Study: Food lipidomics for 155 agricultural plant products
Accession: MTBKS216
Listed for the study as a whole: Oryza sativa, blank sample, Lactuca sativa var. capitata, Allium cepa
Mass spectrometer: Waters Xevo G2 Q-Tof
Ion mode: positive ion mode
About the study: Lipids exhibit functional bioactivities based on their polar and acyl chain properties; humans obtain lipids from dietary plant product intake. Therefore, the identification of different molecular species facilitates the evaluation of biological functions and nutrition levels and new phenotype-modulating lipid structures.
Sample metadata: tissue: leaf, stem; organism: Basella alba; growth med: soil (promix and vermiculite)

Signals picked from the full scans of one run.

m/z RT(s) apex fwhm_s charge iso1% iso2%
1033.978 666 5.0e2 2 - - -
114.094 666 4.9e2 2 - - -
758.526 666 4.6e2 1 - - -
872.560 667 5.3e2 3 - - -
213.185 667 3.8e2 3 - - -
251.186 667 3.5e2 3 - - -
690.515 667 6.0e2 4 - - -
142.120 667 3.3e2 2 - - -
716.529 668 3.3e2 3 - - -
188.957 668 8.8e2 9 - - -
695.452 668 4.1e2 3 - - -
690.503 668 8.4e2 6 - - -
128.110 668 7.4e2 3 - - -
171.137 668 5.9e2 3 - - -
894.553 668 4.6e2 3 - - -
1036.951 668 4.5e2 2 - - -
156.138 668 4.4e2 9 - - -
871.563 668 8.0e2 4 - - -
147.934 669 8.7e2 2 - - -
714.489 669 3.4e2 2 - - -
171.149 669 6.1e2 2 - - -
207.164 669 4.1e2 1 - - -
338.342 669 3.3e2 2 - - -
409.382 669 3.1e2 2 - - -
995.951 669 1.1e3 5 - - -
129.101 670 5.5e2 6 - - -
190.957 670 7.5e2 4 - - -
139.123 670 6.9e2 2 - - -
996.918 670 3.2e2 4 - - -
392.284 670 6.3e2 3 - - -
183.146 671 7.0e2 3 - - -
338.348 671 5.1e2 2 - - -
279.160 671 4.4e2 5 - - -
871.590 671 5.1e2 3 - - -
111.114 671 3.2e2 1 - - -
146.114 671 3.2e2 1 - - -
994.933 671 1.5e3 5 - - -
301.218 671 3.6e2 1 - - -
188.962 672 5.9e2 3 - - -
1040.953 672 6.0e2 3 1 50 -
151.124 672 5.4e2 2 - - -
450.348 672 4.2e2 3 - - -
690.506 672 9.5e2 4 - - -
995.936 673 1.4e3 3 - - -
207.159 673 6.1e2 2 - - -
158.153 673 4.6e2 4 - - -
121.124 673 3.6e2 2 - - -
894.576 673 3.5e2 3 - - -
190.955 673 8.6e2 2 - - -
895.536 673 6.1e2 2 - - -
338.336 673 4.0e2 2 - - -
183.152 673 7.7e2 2 - - -
158.156 673 5.8e2 3 - - -
129.102 673 5.0e2 5 - - -
717.451 673 4.8e2 3 - - -
392.291 673 4.5e2 3 - - -
156.138 673 3.9e2 2 - - -
994.942 674 1.1e3 3 - - -
995.874 674 4.8e2 2 - - -
1085.782 674 3.7e2 1 - - -
139.119 675 4.4e2 2 - - -
149.026 675 7.3e2 4 - - -
301.222 675 5.4e2 2 - - -
156.145 675 3.7e2 2 - - -
872.567 676 6.0e2 2 - - -
965.921 676 3.7e2 1 - - -
391.279 676 1.6e3 4 1 23 -
111.094 676 1.2e3 10 - - -
114.096 676 5.2e2 4 - - -
712.495 676 4.7e2 4 - - -
716.516 676 4.0e2 7 - - -
118.091 676 3.3e2 2 - - -
893.536 676 6.5e2 5 - - -
142.123 676 4.4e2 4 - - -
170.132 677 1.4e3 4 - - -
142.128 677 3.8e2 5 - - -
758.568 677 4.5e2 4 - - -
892.522 677 4.4e2 2 - - -
279.153 677 3.2e2 3 - - -
894.533 677 6.8e2 1 - - -
690.515 677 5.4e2 2 - - -
207.163 677 4.3e2 4 - - -
167.040 677 3.9e2 2 - - -
690.494 678 6.6e2 4 - - -
183.155 678 4.6e2 2 - - -
129.110 678 3.9e2 2 - - -
689.496 678 3.7e2 2 - - -
892.872 678 4.4e2 3 - - -
190.960 678 5.9e2 4 - - -
450.358 678 4.6e2 8 - - -
155.122 679 6.5e2 8 - - -
279.159 679 3.6e2 4 - - -
909.520 679 3.4e2 1 - - -
114.093 679 7.1e2 4 - - -
695.458 679 3.9e2 7 - - -
782.585 679 3.3e2 1 - - -
142.124 679 6.0e2 2 - - -
714.512 679 4.8e2 2 - - -
871.572 679 1.0e3 10 - - -
183.147 679 6.1e2 3 - - -
